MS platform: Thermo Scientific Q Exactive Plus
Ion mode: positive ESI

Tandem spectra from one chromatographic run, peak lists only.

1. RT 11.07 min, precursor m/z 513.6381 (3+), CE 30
110.0363 18
133.0860 52
149.0236 32
177.1123 20
193.0498 100
194.0531 11
221.1388 11
237.0762 99
238.0794 12
761.4411 9

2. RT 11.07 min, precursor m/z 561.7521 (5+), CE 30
199.1256 57
221.1389 100
229.6520 24
243.1520 45
251.6652 16
265.1652 27
273.6773 15
283.1750 19
558.1498 17
558.3495 25

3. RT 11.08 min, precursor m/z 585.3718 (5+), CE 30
221.1387 100
229.6523 31
243.1519 33
251.6649 30
578.3632 28
578.5627 43
578.7625 35
581.7672 25
581.9674 43
582.1686 38

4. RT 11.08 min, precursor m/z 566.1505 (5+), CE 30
199.1256 59
221.1389 100
221.6406 15
229.6523 19
243.1518 40
251.6644 25
265.1648 35
270.8406 13
273.6777 14
283.1755 17

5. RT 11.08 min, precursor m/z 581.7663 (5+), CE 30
221.1388 100
221.6408 19
229.6522 34
243.1518 45
251.6647 32
265.1646 33
273.6784 26
285.5156 22
295.6916 22
300.1916 24

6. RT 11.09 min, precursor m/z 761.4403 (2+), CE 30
110.0363 22
133.0859 33
149.0235 15
177.1122 13
193.0497 40
237.0761 100
238.0795 8
281.1021 15
752.9280 13
761.4410 38

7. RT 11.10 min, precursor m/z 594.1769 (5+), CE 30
221.1389 100
229.6520 26
243.1517 35
251.6653 28
273.6784 23
587.1682 24
587.3679 43
587.5668 36
590.7742 48
590.9716 31

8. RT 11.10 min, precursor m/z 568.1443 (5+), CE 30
199.1256 62
221.1389 100
243.1520 35
251.6649 21
265.1650 28
283.1757 20
564.6023 53
564.8514 61
565.1016 30
679.4209 22

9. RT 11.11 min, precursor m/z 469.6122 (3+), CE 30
98.9843 12
110.0364 100
133.0860 42
177.1124 16
193.0498 18
281.1024 20
295.1468 12
317.1600 12
325.1286 16
369.1550 15

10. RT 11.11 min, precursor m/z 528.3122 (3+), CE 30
110.0364 16
133.0861 53
149.0237 33
177.1124 23
193.0499 100
194.0532 11
221.1388 11
237.0763 100
238.0798 13
665.4214 8

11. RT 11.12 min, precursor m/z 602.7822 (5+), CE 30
221.1389 100
243.1518 34
251.6654 25
595.9728 25
596.1738 51
596.3730 37
599.3788 33
599.5786 68
599.7788 51
599.9780 36

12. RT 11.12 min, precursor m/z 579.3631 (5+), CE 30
199.1254 64
221.1388 100
229.6523 25
243.1519 39
251.6654 22
265.1649 28
283.1754 17
575.6088 23
575.8596 33
575.9594 28

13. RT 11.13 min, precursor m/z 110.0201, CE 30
68.6315 100
89.1544 24
89.9865 25
97.4239 64

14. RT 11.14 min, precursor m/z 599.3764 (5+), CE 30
221.1389 100
229.6522 33
243.1517 32
251.6651 31
265.1649 25
270.8396 18
273.6783 25
283.1755 19
295.6917 20
300.1909 18

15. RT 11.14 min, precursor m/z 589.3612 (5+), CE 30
221.1389 20
243.1519 9
346.1921 12
348.2079 20
392.1976 11
406.2128 15
421.2366 14
464.2189 100
465.2256 61
466.2326 14

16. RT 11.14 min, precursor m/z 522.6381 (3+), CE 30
110.0364 30
133.0861 60
149.0237 29
177.1125 29
193.0498 66
199.1254 9
221.1390 12
237.0763 100
238.0796 14
281.1019 8

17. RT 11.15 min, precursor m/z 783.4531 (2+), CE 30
110.0364 27
133.0859 45
149.0235 22
177.1123 16
193.0496 52
237.0760 100
281.1023 46
325.1287 13
774.9409 12
783.4545 43

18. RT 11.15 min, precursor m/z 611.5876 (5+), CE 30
221.1388 96
229.6521 29
243.1516 29
604.7776 31
604.9777 62
605.1789 36
608.1830 29
608.3839 100
608.5839 59
608.7834 32

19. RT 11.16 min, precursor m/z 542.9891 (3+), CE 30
133.0859 41
149.0235 24
177.1122 18
193.0496 68
221.1385 8
237.0760 100
238.0793 11
281.1024 7
687.4329 11
687.9343 7

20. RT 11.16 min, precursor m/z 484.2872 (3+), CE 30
110.0364 100
110.5380 11
133.0860 44
149.0237 11
177.1123 17
193.0498 19
281.1026 19
325.1289 14
339.1734 10
369.1543 11

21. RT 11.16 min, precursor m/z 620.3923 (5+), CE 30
221.1389 100
229.6522 30
243.1518 33
251.6652 32
613.7837 56
613.9839 37
616.9882 48
617.1898 77
617.3897 56
617.5908 28

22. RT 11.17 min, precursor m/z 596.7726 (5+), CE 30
221.1388 100
221.6404 19
229.6523 30
243.1514 31
265.1651 32
283.1760 19
589.9610 18
593.3708 29
593.5687 58
593.7685 34

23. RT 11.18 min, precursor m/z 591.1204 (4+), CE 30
177.1123 100
199.1255 32
205.1075 20
221.1388 58
243.1518 19
251.6652 19
265.6629 19
586.6136 18
586.8647 34
723.4459 20

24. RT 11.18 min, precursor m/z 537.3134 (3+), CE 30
124.0806 8
133.0860 69
149.0237 27
177.1123 30
193.0498 64
199.1255 9
221.1390 15
237.0762 100
238.0795 11
281.1023 13

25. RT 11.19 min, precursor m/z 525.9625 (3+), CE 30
110.0363 30
124.0807 18
133.0860 100
149.0237 26
177.1123 49
193.0498 47
199.1255 17
221.1388 25
237.0762 86
281.1022 14

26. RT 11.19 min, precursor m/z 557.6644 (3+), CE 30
133.0860 47
149.0236 27
177.1123 21
193.0498 74
221.1389 10
237.0761 100
238.0795 11
281.1026 7
709.4465 11
709.9486 7

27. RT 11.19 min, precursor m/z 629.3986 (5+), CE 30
221.1388 100
229.6521 26
243.1521 36
622.5900 37
622.7903 39
625.7950 32
625.9944 90
626.1950 74
626.3949 33
629.4001 39

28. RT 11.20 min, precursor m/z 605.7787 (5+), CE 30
221.1389 100
229.6518 24
243.1519 41
251.6653 21
265.1650 31
283.1755 25
598.9691 19
602.1716 26
602.3754 30
602.5719 31

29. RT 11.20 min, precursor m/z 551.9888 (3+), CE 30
124.0807 6
133.0861 47
149.0237 22
155.0993 5
177.1123 22
193.0498 54
221.1390 13
237.0763 100
238.0795 10
281.1023 10

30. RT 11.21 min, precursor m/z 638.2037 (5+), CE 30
221.1388 100
243.1517 36
631.3953 49
631.5953 27
634.6002 53
634.8010 82
634.9996 71
635.2004 25
635.4010 24
638.2046 44

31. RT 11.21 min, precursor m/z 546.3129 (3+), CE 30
124.0807 11
133.0860 75
149.0236 29
177.1122 36
193.0497 56
199.1253 13
221.1388 20
237.0761 100
238.0795 10
281.1022 13

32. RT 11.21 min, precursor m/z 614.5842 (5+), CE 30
221.1387 100
243.1515 37
251.6651 27
265.1658 29
283.1751 21
609.6315 26
610.9795 25
611.1798 55
611.3792 36
611.5798 21

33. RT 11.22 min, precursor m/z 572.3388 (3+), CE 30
133.0860 50
149.0237 27
177.1124 21
193.0498 72
221.1388 10
237.0762 100
238.0795 10
281.1024 7
731.4598 11
731.9612 8

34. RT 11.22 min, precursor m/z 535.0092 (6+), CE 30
221.1389 100
221.6405 19
229.6520 17
237.0765 25
243.1519 46
243.6541 13
251.6656 14
265.1650 32
283.1751 22
309.1922 12

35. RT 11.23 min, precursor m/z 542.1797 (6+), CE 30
229.6521 22
237.0761 100
243.1517 39
251.6650 22
265.1652 28
273.6785 16
281.1027 18
283.1754 24
327.2013 17
353.2173 17

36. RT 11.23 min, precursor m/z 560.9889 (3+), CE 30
124.0808 6
133.0860 54
149.0236 31
177.1123 28
193.0497 53
199.1254 10
221.1387 14
237.0761 100
238.0796 11
281.1021 10

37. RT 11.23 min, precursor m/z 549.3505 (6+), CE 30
229.6522 61
243.1517 100
251.6648 62
265.1647 67
273.6780 55
283.1751 44
285.5166 37
317.7050 39
339.7178 39
543.8428 39

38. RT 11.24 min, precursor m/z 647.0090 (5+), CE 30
229.6523 38
243.1518 100
265.1644 73
283.1756 54
327.2016 47
640.1991 65
640.4005 44
643.4058 46
643.6045 88
643.8033 72

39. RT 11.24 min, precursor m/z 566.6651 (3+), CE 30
124.0807 7
133.0859 54
149.0235 24
177.1122 27
193.0497 52
199.1256 8
221.1386 14
237.0760 100
238.0794 14
281.1023 12

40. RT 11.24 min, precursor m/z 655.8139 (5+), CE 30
229.6517 27
243.1519 43
265.1654 33
649.0056 36
649.2053 31
652.2119 44
652.4103 100
652.6092 82
652.8083 42
655.8161 76

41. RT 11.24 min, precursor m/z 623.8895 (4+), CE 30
177.1122 100
199.1253 35
205.1072 17
221.1387 53
243.1520 21
619.6336 31
619.8846 43
620.1304 22
623.8900 20
767.4740 17

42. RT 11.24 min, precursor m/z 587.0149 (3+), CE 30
133.0860 49
149.0235 28
177.1122 23
193.0497 73
221.1388 11
237.0761 100
238.0794 10
281.1021 8
753.4724 13
753.9731 7

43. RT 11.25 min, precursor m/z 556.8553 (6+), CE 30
229.6521 36
237.0762 100
243.1518 49
251.6651 31
265.1648 39
273.6772 19
281.1026 22
283.1755 26
295.6909 20
327.2018 19

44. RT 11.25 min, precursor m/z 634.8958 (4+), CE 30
177.1124 100
199.1254 28
205.1075 19
221.1389 54
229.6523 18
630.6404 27
630.8910 45
631.1411 25
634.8975 28
767.4725 18

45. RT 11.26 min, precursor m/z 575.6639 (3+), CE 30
124.0808 10
133.0860 60
149.0237 24
177.1124 32
193.0498 52
199.1254 10
221.1387 16
237.0762 100
238.0795 11
281.1025 9

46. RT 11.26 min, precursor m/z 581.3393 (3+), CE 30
124.0806 7
133.0860 58
149.0235 25
177.1123 26
193.0497 52
199.1256 7
221.1387 14
237.0760 100
238.0793 12
281.1023 13

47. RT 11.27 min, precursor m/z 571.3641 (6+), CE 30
237.0762 100
243.1517 40
251.6651 39
265.1654 32
273.6779 24
281.1021 26
283.1747 22
309.1918 19
531.3094 22
566.0231 26

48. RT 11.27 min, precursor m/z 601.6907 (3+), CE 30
133.0859 46
149.0236 26
177.1122 22
193.0497 69
221.1387 9
237.0760 100
238.0795 10
281.1025 9
775.4858 12
775.9877 8

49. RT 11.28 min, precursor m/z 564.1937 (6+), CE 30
237.0767 29
243.1521 100
243.6535 24
251.6651 35
265.1654 61
273.6791 26
283.1755 45
309.1920 37
327.2016 24
547.3351 28

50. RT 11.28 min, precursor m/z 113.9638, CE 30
50.7280 11
58.0510 11
67.8307 100
97.4211 27
97.4279 24

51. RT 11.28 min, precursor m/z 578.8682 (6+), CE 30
243.1520 100
251.6647 44
265.1649 65
283.1761 50
309.1906 40
560.4080 58
573.0275 44
573.1949 62
573.3606 46
576.0334 43

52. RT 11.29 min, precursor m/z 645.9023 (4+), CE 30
177.1124 100
193.0499 41
199.1257 27
205.1080 19
221.1389 55
243.1521 23
641.6497 30
641.8982 47
642.1491 20
645.9030 33

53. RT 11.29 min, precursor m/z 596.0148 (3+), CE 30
124.0808 8
133.0860 61
149.0236 25
177.1124 37
193.0498 51
199.1253 10
221.1388 17
237.0762 100
238.0796 12
281.1024 16

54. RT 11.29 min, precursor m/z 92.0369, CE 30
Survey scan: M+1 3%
52.0190 50
55.0789 13
59.9309 18
65.6528 10
67.7923 100

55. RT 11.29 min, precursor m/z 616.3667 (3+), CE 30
133.0860 42
149.0236 25
177.1124 21
193.0498 61
221.1388 11
237.0762 100
238.0796 13
281.1024 10
797.4980 10
798.0013 11

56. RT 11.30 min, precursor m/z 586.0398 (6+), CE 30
243.1521 100
251.6652 56
265.1652 92
273.6776 40
281.1026 54
283.1753 47
309.1917 37
353.2177 37
545.9877 49
580.6985 69

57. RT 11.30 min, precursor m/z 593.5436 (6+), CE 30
251.6655 70
265.1648 100
273.6785 54
283.1754 73
295.6913 55
587.8698 91
588.0359 95
588.2015 59
590.7063 86
590.8716 62

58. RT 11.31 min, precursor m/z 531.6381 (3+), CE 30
110.0364 100
110.5379 14
133.0860 91
149.0236 19
177.1123 46
193.0498 22
199.1253 14
221.1389 21
237.0758 15
281.1023 22

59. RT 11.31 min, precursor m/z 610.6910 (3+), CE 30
133.0860 54
149.0236 22
177.1123 30
193.0498 48
199.1253 7
221.1387 15
237.0762 100
238.0798 13
281.1024 13
798.0003 5

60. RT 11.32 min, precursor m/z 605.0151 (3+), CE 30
133.0860 100
146.0940 13
149.0237 19
155.0993 14
177.1124 59
193.0498 34
199.1255 21
221.1388 32
237.0762 72
243.1519 15

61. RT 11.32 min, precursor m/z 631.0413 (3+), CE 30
133.0860 39
149.0236 23
177.1123 20
193.0497 56
221.1388 9
237.0761 100
238.0795 12
281.1025 11
819.5126 9
820.0132 10

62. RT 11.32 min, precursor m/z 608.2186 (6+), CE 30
251.6652 69
265.1650 100
273.6784 46
283.1753 62
309.1917 48
327.2021 46
602.5448 82
602.7103 64
605.3839 59
723.4415 41

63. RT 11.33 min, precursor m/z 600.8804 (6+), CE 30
265.1653 97
281.1025 100
283.1755 59
309.1916 49
325.1277 59
531.3102 50
540.3123 54
545.9865 83
595.2076 46
596.0157 63

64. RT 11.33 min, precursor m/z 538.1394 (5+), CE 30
190.1201 17
193.0501 39
199.1255 75
221.1390 100
237.0762 37
243.1518 42
265.1652 26
281.1027 29
283.1753 22
325.1298 18

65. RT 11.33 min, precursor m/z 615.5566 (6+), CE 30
265.1649 100
281.1028 94
325.1287 58
575.3362 64
609.8825 55
610.0486 81
610.6915 71
612.7226 89
612.8851 90
797.4996 68

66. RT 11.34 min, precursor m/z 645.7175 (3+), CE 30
133.0860 38
149.0236 22
177.1123 21
193.0498 59
221.1389 10
237.0761 100
238.0795 12
281.1025 10
841.5249 9
842.0262 9

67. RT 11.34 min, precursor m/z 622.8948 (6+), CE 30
265.1654 100
273.6783 51
283.1752 75
309.1916 47
353.2184 44
617.2228 67
617.3851 88
620.0580 88
620.2214 47
620.3923 48

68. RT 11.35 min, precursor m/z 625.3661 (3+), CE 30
133.0859 100
146.0938 13
149.0235 17
177.1122 62
193.0497 35
199.1254 21
221.1386 31
237.0761 57
243.1517 12
281.1025 13

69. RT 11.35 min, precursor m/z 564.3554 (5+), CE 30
199.1254 76
205.1078 22
221.1387 100
229.6523 21
237.0762 27
243.1516 38
265.1646 32
561.1528 41
561.3510 47
564.3599 24

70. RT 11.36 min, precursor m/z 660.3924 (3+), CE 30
149.0236 22
177.1123 20
193.0498 58
221.1388 11
237.0761 100
238.0795 12
281.1024 12
660.3944 9
863.5381 9
864.0400 9

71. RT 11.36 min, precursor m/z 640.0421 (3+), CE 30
133.0860 100
149.0236 25
155.0992 12
177.1123 58
193.0498 54
199.1254 21
221.1387 29
237.0762 96
238.0794 13
281.1024 19

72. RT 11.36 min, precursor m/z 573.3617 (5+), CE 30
199.1255 62
221.1388 100
243.1519 36
251.6655 21
265.1648 19
281.1026 20
283.1756 20
569.7567 23
569.9562 29
679.4164 19

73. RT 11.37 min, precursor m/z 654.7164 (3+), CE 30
146.0938 11
149.0235 21
177.1123 48
193.0497 51
199.1255 16
221.1388 27
237.0761 100
238.0793 10
243.1517 12
281.1024 19

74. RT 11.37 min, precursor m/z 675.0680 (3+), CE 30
149.0236 22
177.1123 22
193.0498 54
221.1389 11
237.0762 100
238.0796 12
281.1025 14
675.0694 12
885.5516 10
886.0519 10

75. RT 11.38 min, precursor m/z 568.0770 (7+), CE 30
273.6778 55
281.1020 80
283.1752 100
295.6904 60
309.1911 62
325.1285 68
327.2018 83
353.2178 78
371.2289 58
397.2454 52

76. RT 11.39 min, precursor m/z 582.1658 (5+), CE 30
221.1388 100
229.6522 14
237.0762 37
243.1519 37
243.6523 13
251.6654 13
265.1653 31
281.1031 20
283.1756 19
327.2030 14

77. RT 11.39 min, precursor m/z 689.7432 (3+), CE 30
149.0236 18
177.1123 26
193.0498 49
221.1388 12
237.0762 100
238.0797 10
281.1026 13
684.0681 11
689.7449 25
907.5651 15

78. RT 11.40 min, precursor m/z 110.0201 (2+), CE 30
60.2386 15
67.7988 100
67.8028 33
68.8421 15
74.1392 15
79.2122 16
82.9572 15
85.8030 17
97.4227 67
215.1609 14

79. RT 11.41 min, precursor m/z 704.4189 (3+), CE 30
149.0235 21
177.1122 24
193.0496 51
221.1387 11
237.0760 100
238.0793 12
281.1022 19
699.0782 10
704.4206 17
930.0780 10

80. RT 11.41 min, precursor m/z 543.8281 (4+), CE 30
177.1122 36
193.0497 80
194.0529 10
199.1254 12
221.1385 19
237.0760 100
238.0793 12
281.1024 9
719.0941 12
719.4290 9

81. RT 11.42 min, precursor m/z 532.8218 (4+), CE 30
149.0235 28
177.1122 58
193.0496 74
199.1253 19
221.1387 30
237.0760 100
238.0795 11
281.1023 24
325.1289 15
369.1551 13

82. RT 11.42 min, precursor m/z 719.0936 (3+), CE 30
149.0236 23
177.1122 26
193.0497 55
221.1387 11
237.0760 100
238.0794 13
281.1024 22
325.1287 10
713.7531 10
719.0940 21

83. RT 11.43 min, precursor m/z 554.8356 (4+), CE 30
155.0991 9
177.1122 41
193.0497 75
199.1253 11
221.1389 20
237.0761 100
238.0794 13
281.1022 16
325.1284 12
734.1048 9

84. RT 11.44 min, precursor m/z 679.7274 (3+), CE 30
149.0235 31
177.1123 45
193.0497 70
199.1252 11
221.1386 23
237.0760 100
238.0791 13
281.1023 31
325.1283 19
679.7288 24

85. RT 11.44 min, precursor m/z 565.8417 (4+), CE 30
177.1122 39
193.0496 73
199.1253 14
221.1386 20
237.0761 100
238.0795 12
243.1519 8
281.1024 12
748.4466 13
748.7798 8

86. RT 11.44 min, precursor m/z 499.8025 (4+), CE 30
176.0755 44
177.1123 100
193.0497 70
221.1387 39
237.0762 42
280.9902 32
281.1024 73
325.1284 60
369.1544 44
431.0072 28

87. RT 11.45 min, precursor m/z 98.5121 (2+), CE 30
53.0393 14
55.0550 17
57.9354 34
72.9377 23
79.0546 24
81.0701 100
87.0042 18
97.0099 15
113.9639 29
131.9741 16

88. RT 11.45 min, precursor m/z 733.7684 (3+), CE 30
177.1123 35
193.0496 65
221.1386 14
237.0761 100
281.1022 37
325.1288 28
369.1555 12
728.0927 18
728.4293 16
733.7733 42

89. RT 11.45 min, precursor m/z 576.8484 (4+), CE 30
177.1123 43
193.0498 71
199.1254 14
221.1389 22
237.0762 100
238.0795 12
243.1515 8
281.1024 17
325.1291 10
763.4562 9

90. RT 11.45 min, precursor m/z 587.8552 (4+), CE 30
177.1124 41
193.0498 78
194.0532 8
199.1256 13
221.1389 22
237.0762 100
238.0796 13
243.1518 8
281.1027 13
583.8508 10

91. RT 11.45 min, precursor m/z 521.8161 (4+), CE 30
149.0237 33
176.0759 35
177.1123 100
193.0498 78
199.1259 27
221.1386 51
237.0764 48
281.1024 93
325.1291 63
369.1553 38

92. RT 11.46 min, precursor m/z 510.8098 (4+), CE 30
149.0236 35
177.1124 57
193.0497 70
237.0761 31
281.1026 53
325.1289 35
337.2534 60
456.3116 100
457.3150 44
474.3221 52

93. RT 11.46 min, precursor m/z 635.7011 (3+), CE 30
133.0860 100
149.0237 18
177.1123 60
193.0499 41
199.1255 14
221.1388 25
237.0763 26
281.1024 32
325.1290 19
369.1550 13

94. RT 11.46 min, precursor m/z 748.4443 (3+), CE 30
177.1122 34
193.0497 72
199.1250 13
221.1391 16
237.0761 100
281.1025 37
325.1286 34
369.1548 16
742.7682 13
748.4471 48

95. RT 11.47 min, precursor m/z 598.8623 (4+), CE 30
177.1122 41
193.0497 76
199.1254 13
221.1389 23
237.0761 100
238.0795 13
281.1024 22
325.1288 12
369.1549 10
594.8564 14

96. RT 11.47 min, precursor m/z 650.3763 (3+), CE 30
149.0237 42
177.1123 76
193.0498 100
199.1254 20
221.1391 34
237.0761 70
281.1025 62
325.1288 45
369.1551 24
650.3716 32

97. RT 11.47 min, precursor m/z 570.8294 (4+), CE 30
168.1073 8
177.1124 59
193.0498 65
199.1256 23
221.1390 32
237.0762 100
238.0800 14
243.1519 10
281.1025 21
325.1290 11

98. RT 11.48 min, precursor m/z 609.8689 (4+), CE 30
177.1124 43
193.0498 74
199.1254 12
221.1388 21
237.0762 100
238.0797 13
243.1516 9
281.1025 17
605.6110 9
605.8638 11

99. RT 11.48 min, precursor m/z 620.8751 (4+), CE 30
177.1123 41
193.0498 74
199.1256 11
221.1389 23
237.0763 100
238.0797 11
281.1025 20
325.1290 12
616.6196 12
616.8702 10

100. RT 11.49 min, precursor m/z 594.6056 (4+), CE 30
168.1072 15
177.1122 76
193.0496 83
199.1253 27
221.1387 42
237.0761 100
238.0795 16
243.1519 18
281.1024 29
325.1290 16

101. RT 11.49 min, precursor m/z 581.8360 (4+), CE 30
177.1123 67
193.0497 72
199.1254 23
221.1386 35
237.0762 100
238.0796 12
243.1514 15
281.1022 35
325.1291 19
369.1551 13

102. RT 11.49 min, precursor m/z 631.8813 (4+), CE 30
177.1123 39
193.0498 68
199.1255 12
221.1388 20
237.0762 100
238.0796 14
281.1025 15
627.6257 12
627.8769 21
628.1262 9

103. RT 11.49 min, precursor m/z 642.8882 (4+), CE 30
177.1124 38
193.0499 80
199.1255 12
221.1389 22
237.0763 100
238.0796 12
281.1027 21
325.1288 12
638.8845 19
639.1346 12

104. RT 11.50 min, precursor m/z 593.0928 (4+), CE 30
177.1124 66
193.0499 66
199.1257 25
221.1389 37
237.0762 100
238.0795 12
253.1954 14
281.1027 27
325.1289 22
369.1550 13

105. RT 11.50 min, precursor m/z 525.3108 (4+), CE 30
149.0237 52
176.0760 30
177.1124 78
193.0499 100
199.1255 22
221.1386 33
237.0760 66
281.1027 51
325.1285 47
369.1551 25

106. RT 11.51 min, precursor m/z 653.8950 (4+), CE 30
193.0498 71
199.1256 12
221.1389 21
237.0762 100
238.0797 13
281.1027 19
649.6378 10
649.8896 22
650.1396 12
653.8969 12

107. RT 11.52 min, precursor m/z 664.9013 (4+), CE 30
193.0497 72
199.1254 13
221.1389 20
237.0761 100
238.0794 14
281.1024 23
325.1288 14
660.8958 21
661.1458 13
664.9040 12

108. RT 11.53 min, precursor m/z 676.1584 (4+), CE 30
193.0497 61
221.1388 17
237.0761 100
238.0794 13
281.1025 20
325.1288 12
671.6527 10
671.9020 21
672.1506 11
676.1595 23

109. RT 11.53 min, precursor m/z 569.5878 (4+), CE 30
176.0756 22
177.1122 76
193.0497 100
199.1253 23
221.1387 35
237.0761 82
243.1518 13
281.1025 43
325.1287 32
369.1548 18

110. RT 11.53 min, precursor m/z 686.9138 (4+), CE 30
193.0497 63
221.1387 19
237.0761 100
238.0795 13
281.1024 26
325.1288 17
682.6588 16
682.9087 20
683.1584 12
686.9162 28

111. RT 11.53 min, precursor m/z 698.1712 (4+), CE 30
193.0497 67
221.1386 18
237.0761 100
238.0796 13
281.1024 22
325.1288 14
693.6630 11
693.9149 22
694.1664 15
698.1716 36

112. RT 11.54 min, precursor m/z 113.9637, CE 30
52.7755 12
56.0985 14
59.0443 13
66.2511 13
67.8293 100
70.8512 14
97.4235 65
98.2164 13

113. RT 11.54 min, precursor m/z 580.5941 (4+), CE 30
177.1124 52
193.0498 92
194.0533 11
199.1253 16
221.1389 24
237.0762 100
238.0795 15
281.1025 24
325.1288 15
369.1553 10

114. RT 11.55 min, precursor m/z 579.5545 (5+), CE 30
199.1256 18
221.1388 28
237.0762 100
238.0795 13
243.1515 9
281.1025 24
325.1288 14
369.1554 9
720.1863 13
720.4363 10

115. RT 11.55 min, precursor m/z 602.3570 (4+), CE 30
176.0758 18
177.1124 76
193.0498 100
198.0890 13
199.1257 21
221.1389 39
237.0763 94
281.1025 47
325.1288 33
369.1557 22

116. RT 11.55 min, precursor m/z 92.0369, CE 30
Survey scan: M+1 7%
52.0189 100
65.0268 17
89.0019 35

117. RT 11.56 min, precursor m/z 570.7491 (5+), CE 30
198.0887 11
199.1257 24
221.1389 35
237.0763 100
238.0798 12
243.1519 13
265.1649 9
281.1026 37
325.1291 27
369.1553 19

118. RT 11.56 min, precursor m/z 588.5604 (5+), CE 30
221.1391 26
237.0763 100
238.0800 12
243.1521 9
265.1646 7
281.1026 27
325.1290 17
369.1555 13
731.1942 10
731.4462 10
